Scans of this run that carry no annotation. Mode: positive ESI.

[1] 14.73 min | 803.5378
main peaks, over 15%: [86.0970 / 146.9817 / 620.4735 / 744.4622]
other peaks, up to 15%: [91.0549 / 147.9852 / 184.0732 / 213.1901 / 248.9075 / 345.3010 / 430.7174 / 604.5387 / 619.4687 / 790.2248]

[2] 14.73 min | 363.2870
main peaks, over 15%: [90.9773 / 158.9644 / 363.2867]
other peaks, up to 15%: [89.0604 / 133.0860 / 226.9496 / 321.2386]

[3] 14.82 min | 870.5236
main peaks, over 15%: [86.0971 / 120.9665 / 146.9814 / 222.0138 / 619.4685 / 743.4624]
other peaks, up to 15%: [80.9574 / 334.2166 / 339.9991 / 671.4999 / 687.3330 / 745.5766 / 748.7128 / 802.5296]

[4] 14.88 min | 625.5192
main peaks, over 15%: [307.3106 / 308.2946 / 325.3210 / 589.5661]

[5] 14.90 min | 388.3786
main peaks, over 15%: [89.0603 / 116.9682 / 133.0860 / 177.1120 / 195.0358]
other peaks, up to 15%: [113.0640 / 152.9892 / 318.0803 / 327.3856 / 371.2270]

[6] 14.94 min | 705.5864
main peaks, over 15%: [184.0733 / 185.0768]
other peaks, up to 15%: [86.0971 / 124.9999 / 705.5863]

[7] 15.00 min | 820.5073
main peaks, over 15%: [86.0971 / 146.9817 / 198.0890 / 547.4717 / 569.4536 / 693.4458 / 752.5202]
other peaks, up to 15%: [95.0862 / 116.9681 / 139.0156 / 184.0736 / 195.0368 / 222.0135 / 439.2231]

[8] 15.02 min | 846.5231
main peaks, over 15%: [86.0971 / 146.9817 / 198.0890 / 222.0139 / 573.4836 / 595.4701 / 719.4644 / 778.5308]
other peaks, up to 15%: [75.0417 / 95.0861 / 97.1019 / 120.9660 / 139.0154 / 164.9906]

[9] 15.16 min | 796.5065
main peaks, over 15%: [86.0971 / 198.0890]
other peaks, up to 15%: [120.9662 / 124.0373 / 139.0155 / 146.9818 / 184.0735 / 222.0141 / 523.4719 / 545.4492 / 669.4467 / 728.5167]

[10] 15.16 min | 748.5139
main peaks, over 15%: [184.0735 / 198.0890 / 199.0924]
other peaks, up to 15%: [81.0706 / 86.0971 / 87.1004 / 95.0861 / 102.0554 / 139.0155 / 140.0187 / 185.0772 / 200.0935 / 549.4882]

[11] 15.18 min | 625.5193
main peaks, over 15%: [307.3105 / 308.2946 / 325.3211 / 589.5664]

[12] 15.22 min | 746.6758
main peaks, over 15%: [198.0889]
other peaks, up to 15%: [86.0971 / 139.0154 / 184.0733]

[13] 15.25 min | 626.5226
main peaks, over 15%: [307.3106 / 308.2903 / 309.2980 / 325.3211 / 326.3246 / 590.5695]
other peaks, up to 15%: [95.0861 / 572.5591]

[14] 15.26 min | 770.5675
main peaks, over 15%: [86.0970 / 162.9559 / 184.0733 / 198.0889 / 222.0137 / 226.9517]
other peaks, up to 15%: [90.9771 / 92.1110 / 120.9664 / 124.0366 / 124.9999 / 139.0155 / 146.9816 / 158.9630]

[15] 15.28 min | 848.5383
main peaks, over 15%: [86.0971 / 146.9818 / 198.0891 / 575.5038 / 597.4849 / 721.4778 / 780.5499]
other peaks, up to 15%: [81.0706 / 83.0863 / 92.1113 / 95.0859 / 121.1014 / 123.1169 / 222.0134]

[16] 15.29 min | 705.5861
main peaks, over 15%: [184.0733 / 185.0769]
other peaks, up to 15%: [86.0970 / 125.0001 / 186.0777 / 705.5853]

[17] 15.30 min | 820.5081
main peaks, over 15%: [86.0970 / 116.9680 / 120.9662 / 124.0370 / 146.9817 / 184.0733 / 195.0360 / 198.0889 / 222.0137 / 547.4725 / 569.4541 / 621.4849 / 693.4480 / 752.5181]

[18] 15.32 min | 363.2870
main peaks, over 15%: [90.9772 / 158.9641 / 363.2869]
other peaks, up to 15%: [89.0602 / 149.0229 / 321.2394]

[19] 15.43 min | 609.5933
main peaks, over 15%: [307.3107 / 308.2944 / 309.3270 / 310.3101 / 325.3210 / 327.3371]
other peaks, up to 15%: [200.9532 / 309.2965 / 591.5812]

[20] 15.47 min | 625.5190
main peaks, over 15%: [307.3106 / 308.2946 / 325.3211 / 589.5663]

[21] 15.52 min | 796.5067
main peaks, over 15%: [198.0889]
other peaks, up to 15%: [86.0971 / 139.0155 / 146.9816 / 184.0732 / 222.0132 / 545.4528 / 669.4460 / 728.5176]

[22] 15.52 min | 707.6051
main peaks, over 15%: [184.0733 / 185.0769 / 707.6063]
other peaks, up to 15%: [86.0971 / 124.9999]

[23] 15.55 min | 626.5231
main peaks, over 15%: [307.3107 / 308.2901 / 309.2981 / 325.3212 / 326.3245 / 590.5696]
other peaks, up to 15%: [572.5565]

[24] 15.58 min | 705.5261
main peaks, over 15%: [184.0733 / 185.0769]
other peaks, up to 15%: [86.0971 / 125.0000 / 186.0774]

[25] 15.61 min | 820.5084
main peaks, over 15%: [86.0971 / 116.9684 / 146.9817 / 184.0730 / 195.0360 / 198.0889 / 222.0139 / 569.4542 / 693.4473 / 752.5199]
other peaks, up to 15%: [120.9665 / 139.0157 / 196.0383 / 547.4709]

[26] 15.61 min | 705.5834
main peaks, over 15%: [184.0733 / 185.0769]
other peaks, up to 15%: [86.0971 / 125.0001 / 186.0779 / 705.5885]

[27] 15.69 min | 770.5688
main peaks, over 15%: [86.0971 / 162.9559 / 184.0733 / 198.0889]
other peaks, up to 15%: [92.1050 / 124.9997 / 139.0153 / 146.9817 / 158.9640 / 222.0140 / 226.9519 / 549.4852 / 629.5471 / 711.4334]

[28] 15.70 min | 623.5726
main peaks, over 15%: [306.2794 / 307.3106 / 308.2945 / 323.3058 / 324.2894 / 325.3205 / 341.3155 / 605.5604]
other peaks, up to 15%: [244.0614 / 305.2940 / 324.3274 / 587.5476]

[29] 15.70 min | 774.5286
main peaks, over 15%: [184.0733 / 198.0889]
other peaks, up to 15%: [86.0970 / 95.0858 / 102.0554 / 139.0154 / 199.0923 / 200.0937 / 575.5036]

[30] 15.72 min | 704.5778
main peaks, over 15%: [184.0733]
other peaks, up to 15%: [86.0971 / 125.0000 / 185.0769]

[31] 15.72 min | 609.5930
main peaks, over 15%: [307.3107 / 308.2946 / 309.3264 / 310.3102 / 325.3211 / 327.3366]
other peaks, up to 15%: [309.2979 / 591.5805]

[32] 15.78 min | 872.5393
main peaks, over 15%: [86.0972 / 146.9817 / 621.4839 / 745.4788 / 804.5450]
other peaks, up to 15%: [250.9827 / 472.4271 / 489.2435 / 599.5012 / 671.1519 / 826.4668 / 842.1919]

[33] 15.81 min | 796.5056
main peaks, over 15%: [86.0971 / 146.9816 / 184.0735 / 198.0889]
other peaks, up to 15%: [120.9660 / 139.0156 / 222.0129 / 523.4719 / 545.4517 / 669.4451 / 728.5221]

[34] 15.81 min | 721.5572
main peaks, over 15%: [86.0970 / 184.0732 / 185.0768 / 198.0889 / 199.0921]
other peaks, up to 15%: [87.1001 / 124.9996 / 139.0152 / 186.0783]

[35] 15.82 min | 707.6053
main peaks, over 15%: [184.0733 / 185.0769 / 707.6056]
other peaks, up to 15%: [86.0971 / 124.9999]

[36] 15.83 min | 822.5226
main peaks, over 15%: [86.0971 / 146.9817 / 198.0889 / 549.4877 / 571.4692 / 695.4617 / 754.5345]
other peaks, up to 15%: [81.0706 / 83.0862 / 95.0860 / 109.1017 / 139.0157 / 222.0147 / 439.2216]

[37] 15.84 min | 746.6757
main peaks, over 15%: [184.0733 / 198.0889]
other peaks, up to 15%: [86.0971 / 139.0154]

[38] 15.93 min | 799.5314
main peaks, over 15%: [198.0889 / 199.0924]
other peaks, up to 15%: [81.0706 / 86.0970 / 95.0861 / 139.0152 / 184.0731 / 327.2886 / 328.2921 / 614.5172]

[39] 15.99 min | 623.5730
main peaks, over 15%: [306.2779 / 307.3107 / 308.2945 / 323.3054 / 324.2895 / 325.3213 / 341.3161 / 605.5616]
other peaks, up to 15%: [89.0603 / 259.2522 / 305.2951 / 587.5524]

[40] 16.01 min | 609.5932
main peaks, over 15%: [307.3105 / 308.2944 / 309.3265 / 310.3101 / 325.3213 / 327.3365]
other peaks, up to 15%: [200.9519 / 309.2978 / 591.5812]

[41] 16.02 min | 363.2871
main peaks, over 15%: [90.9772 / 158.9640 / 363.2867]
other peaks, up to 15%: [89.0602 / 149.0238 / 226.9513 / 321.2395]

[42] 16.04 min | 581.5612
main peaks, over 15%: [281.2950 / 282.2789 / 299.3054 / 307.3104 / 308.2946 / 325.3210]
other peaks, up to 15%: [563.5517]

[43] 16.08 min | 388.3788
main peaks, over 15%: [89.0603 / 116.9682 / 133.0860 / 195.0361]
other peaks, up to 15%: [87.0449 / 105.0704 / 107.0706 / 134.9787 / 152.9897 / 177.1128 / 234.8170 / 371.2249]

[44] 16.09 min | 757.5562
main peaks, over 15%: [184.0733]
other peaks, up to 15%: [86.0971 / 125.0000 / 146.9817 / 185.0770 / 552.5026 / 574.4864]

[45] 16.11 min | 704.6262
main peaks, over 15%: [184.0733]
other peaks, up to 15%: [86.0971 / 125.0000 / 185.0769 / 704.6353]

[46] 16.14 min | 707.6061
main peaks, over 15%: [184.0733 / 185.0768]
other peaks, up to 15%: [86.0971 / 125.0000 / 707.6065]

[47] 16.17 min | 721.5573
main peaks, over 15%: [86.0969 / 184.0733 / 185.0768 / 198.0889]
other peaks, up to 15%: [124.9999 / 139.0155 / 186.0777 / 199.0925]

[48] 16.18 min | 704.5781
main peaks, over 15%: [184.0733]
other peaks, up to 15%: [86.0970 / 125.0000 / 185.0769 / 386.3333]

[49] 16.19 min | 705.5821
main peaks, over 15%: [184.0734 / 185.0770]
other peaks, up to 15%: [86.0970 / 124.9999 / 186.0776 / 705.5923]

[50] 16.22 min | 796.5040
main peaks, over 15%: [86.0971 / 146.9818 / 184.0735 / 198.0890 / 545.4538 / 669.4450 / 728.5226]
other peaks, up to 15%: [109.1013 / 139.0157 / 162.9555 / 523.4726]

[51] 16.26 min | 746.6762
main peaks, over 15%: [184.0733 / 198.0889]
other peaks, up to 15%: [86.0971 / 124.9999 / 139.0155 / 384.3255]

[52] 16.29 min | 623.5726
main peaks, over 15%: [306.2784 / 307.3098 / 308.2943 / 323.3055 / 324.2899 / 325.3208 / 341.3161 / 605.5590]
other peaks, up to 15%: [95.0860 / 305.2960 / 324.3249 / 587.5503]

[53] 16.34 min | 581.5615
main peaks, over 15%: [281.2952 / 282.2789 / 299.3058 / 307.3103 / 308.2945 / 325.3212]
other peaks, up to 15%: [563.5514]

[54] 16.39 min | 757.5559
main peaks, over 15%: [184.0733]
other peaks, up to 15%: [86.0971 / 124.9999 / 146.9818 / 185.0770 / 552.5049 / 574.4836]

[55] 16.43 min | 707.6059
main peaks, over 15%: [184.0733 / 185.0769 / 707.6058]
other peaks, up to 15%: [86.0971 / 125.0000]

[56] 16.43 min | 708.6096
main peaks, over 15%: [184.0733 / 185.0769 / 708.6104]
other peaks, up to 15%: [86.0971 / 124.9999 / 186.0777]

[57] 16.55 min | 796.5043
main peaks, over 15%: [86.0970 / 146.9817 / 184.0733 / 198.0889 / 523.4709 / 545.4536 / 669.4448 / 728.5180]
other peaks, up to 15%: [95.0860 / 109.1018 / 139.0153 / 162.9556 / 211.2043 / 737.4501]

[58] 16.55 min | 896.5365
main peaks, over 15%: [86.0970 / 116.9684 / 146.9816 / 195.0359 / 645.4847 / 769.4740]
other peaks, up to 15%: [441.2385 / 513.2381 / 623.5016 / 760.4825 / 828.5492]

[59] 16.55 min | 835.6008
main peaks, over 15%: [184.0733 / 185.0769]
other peaks, up to 15%: [86.0970 / 124.9998 / 146.9817 / 186.0777 / 652.6050]

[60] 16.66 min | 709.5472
main peaks, over 15%: [184.0734 / 185.0770 / 186.0777]
other peaks, up to 15%: [86.0971 / 87.1004 / 125.0001 / 187.0809 / 409.4126 / 673.6619]

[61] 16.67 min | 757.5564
main peaks, over 15%: [184.0734]
other peaks, up to 15%: [86.0971 / 125.0000 / 146.9817 / 185.0769 / 552.5040 / 574.4835]

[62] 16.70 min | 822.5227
main peaks, over 15%: [86.0971 / 146.9817 / 549.4872 / 571.4691 / 695.4616 / 754.5350]
other peaks, up to 15%: [81.0704 / 95.0859 / 109.1017 / 184.0732 / 198.0891 / 439.2214]

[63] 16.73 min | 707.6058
main peaks, over 15%: [184.0733 / 185.0768 / 707.6065]
other peaks, up to 15%: [86.0971 / 124.9999]

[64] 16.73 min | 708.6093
main peaks, over 15%: [184.0733 / 185.0769 / 708.6090]
other peaks, up to 15%: [86.0970 / 87.1003 / 124.9999 / 186.0776]

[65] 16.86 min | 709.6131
main peaks, over 15%: [184.0733 / 185.0769 / 186.0777 / 709.6118]
other peaks, up to 15%: [86.0971 / 87.1004 / 124.9998 / 187.0807 / 409.4142 / 673.6605]

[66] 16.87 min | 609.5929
main peaks, over 15%: [307.3106 / 308.2946 / 309.3260 / 310.3102 / 325.3211 / 327.3367]
other peaks, up to 15%: [591.5820]

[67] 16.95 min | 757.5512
main peaks, over 15%: [86.0970 / 146.9817 / 184.0733]
other peaks, up to 15%: [87.1003 / 124.9997 / 147.9853 / 148.9857 / 185.0770 / 552.5025 / 573.4760 / 574.4818 / 698.4747 / 757.5452]

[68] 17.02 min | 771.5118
main peaks, over 15%: [86.0971 / 162.9555 / 184.0732]
other peaks, up to 15%: [87.1003 / 124.9997 / 185.0774 / 195.0025 / 198.0892 / 550.4866 / 712.4360]

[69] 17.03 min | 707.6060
main peaks, over 15%: [184.0734 / 185.0769 / 707.6059]
other peaks, up to 15%: [86.0971 / 125.0000]

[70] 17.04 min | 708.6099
main peaks, over 15%: [184.0733 / 185.0769 / 708.6090]
other peaks, up to 15%: [86.0971 / 87.1003 / 124.9999 / 186.0777]

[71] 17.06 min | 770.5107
main peaks, over 15%: [86.0971 / 162.9555 / 184.0733]
other peaks, up to 15%: [81.0706 / 125.0003 / 146.9818 / 341.3037 / 549.4882 / 629.5431 / 711.4306]

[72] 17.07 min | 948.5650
main peaks, over 15%: [86.0971 / 146.9817 / 549.4880 / 571.4690 / 695.4624 / 754.5357]
other peaks, up to 15%: [88.0554 / 95.0859 / 109.1017 / 123.8979 / 439.2204 / 530.1282]

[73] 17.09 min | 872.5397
main peaks, over 15%: [86.0971 / 146.9817 / 222.0141 / 621.4842 / 745.4788 / 804.5518]
other peaks, up to 15%: [92.1109 / 95.0861 / 120.9664 / 313.2744 / 489.2398 / 599.5068 / 673.5156]

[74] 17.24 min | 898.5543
main peaks, over 15%: [86.0969 / 146.9817 / 647.5013 / 771.4870 / 830.5634]
other peaks, up to 15%: [86.0923 / 91.0544 / 125.9305 / 150.8552 / 184.0732 / 439.1685 / 531.3122 / 625.5181]

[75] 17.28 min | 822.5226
main peaks, over 15%: [86.0971 / 146.9818 / 549.4875 / 571.4697 / 695.4618 / 754.5341]
other peaks, up to 15%: [81.0706 / 83.0862 / 95.0861 / 97.1018 / 135.1169 / 439.2212]

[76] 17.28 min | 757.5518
main peaks, over 15%: [86.0970 / 146.9817 / 184.0733 / 574.4841]
other peaks, up to 15%: [87.1006 / 95.0861 / 124.9999 / 147.9850 / 148.9861 / 185.0776 / 552.5035 / 573.4773 / 698.4763 / 757.5464]

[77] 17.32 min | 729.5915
main peaks, over 15%: [86.0971 / 146.9818 / 184.0733]
other peaks, up to 15%: [95.0861 / 105.0703 / 125.0002 / 384.3254 / 401.3529 / 412.3586 / 429.3854 / 523.4697 / 524.4756 / 546.4567 / 670.4444]

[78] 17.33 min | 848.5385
main peaks, over 15%: [86.0970 / 146.9817 / 575.5026 / 597.4850 / 721.4766 / 780.5505]
other peaks, up to 15%: [81.0705 / 83.0862 / 95.0859 / 121.1016 / 198.0887 / 222.0148]

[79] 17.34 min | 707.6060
main peaks, over 15%: [184.0733 / 185.0769 / 707.6055]
other peaks, up to 15%: [86.0971 / 125.0000]

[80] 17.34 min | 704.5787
main peaks, over 15%: [184.0734]
other peaks, up to 15%: [86.0971 / 125.0000 / 185.0769 / 386.3321]

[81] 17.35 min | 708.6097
main peaks, over 15%: [184.0734 / 708.6093]
other peaks, up to 15%: [86.0972 / 87.1004 / 125.0001 / 185.0770 / 186.0778]

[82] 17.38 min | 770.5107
main peaks, over 15%: [86.0971 / 162.9557 / 184.0733]
other peaks, up to 15%: [125.0000 / 146.9817 / 226.9512 / 341.3030 / 629.5475 / 711.4396]

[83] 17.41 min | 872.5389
main peaks, over 15%: [86.0970 / 146.9818 / 621.4844 / 745.4797 / 804.5461]
other peaks, up to 15%: [81.0708 / 87.9858 / 95.0860 / 115.9856 / 211.0890 / 255.8566 / 313.2717 / 599.5058 / 784.7448]

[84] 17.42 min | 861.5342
main peaks, over 15%: [86.0972 / 146.9819 / 184.0732 / 549.4854 / 571.4673 / 695.4603 / 754.5366]
other peaks, up to 15%: [106.8836 / 136.0125 / 161.0808 / 529.6723]

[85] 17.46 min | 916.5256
main peaks, over 15%: [86.0970 / 146.9817 / 575.5000 / 597.4849 / 721.4789 / 780.5511]
other peaks, up to 15%: [81.0708 / 95.0861 / 196.0686 / 310.8816 / 535.6639]

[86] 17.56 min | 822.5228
main peaks, over 15%: [86.0971 / 146.9818 / 549.4875 / 571.4695 / 695.4612 / 754.5355]
other peaks, up to 15%: [81.0708 / 83.0863 / 95.0862 / 97.1018 / 109.1017 / 184.0733 / 313.2744 / 439.2223]

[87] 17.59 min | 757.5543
main peaks, over 15%: [86.0972 / 146.9818 / 184.0734 / 574.4871]
other peaks, up to 15%: [124.9996 / 147.9849 / 552.5038 / 573.4792 / 698.4777 / 757.5458]

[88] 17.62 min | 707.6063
main peaks, over 15%: [184.0734 / 707.6060]
other peaks, up to 15%: [86.0971 / 125.0000 / 185.0770]

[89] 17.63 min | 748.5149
main peaks, over 15%: [198.0890]
other peaks, up to 15%: [86.0971 / 139.0155 / 184.0733]

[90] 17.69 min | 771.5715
main peaks, over 15%: [184.0733]
other peaks, up to 15%: [86.0972 / 124.9999 / 185.0766]

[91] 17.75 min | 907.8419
main peaks, over 15%: [307.3105 / 308.2946 / 325.3214 / 589.5690]
other peaks, up to 15%: [146.9814 / 331.8410 / 446.4329 / 630.5521]

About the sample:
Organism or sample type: Homo sapiens
MS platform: Exactive (Thermo Scientific)
Study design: Human hepatoma HepG2 cells were treated with palmitate to model lipotoxicity and selective insulin resistance. Lipid profiles of untreated and palmitate-treated cells were compared by LC-MS lipidomics.
This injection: extract: chloroform/methanol; material: hepatoma cells; treatment: palmitate; strain: HepG2
Title: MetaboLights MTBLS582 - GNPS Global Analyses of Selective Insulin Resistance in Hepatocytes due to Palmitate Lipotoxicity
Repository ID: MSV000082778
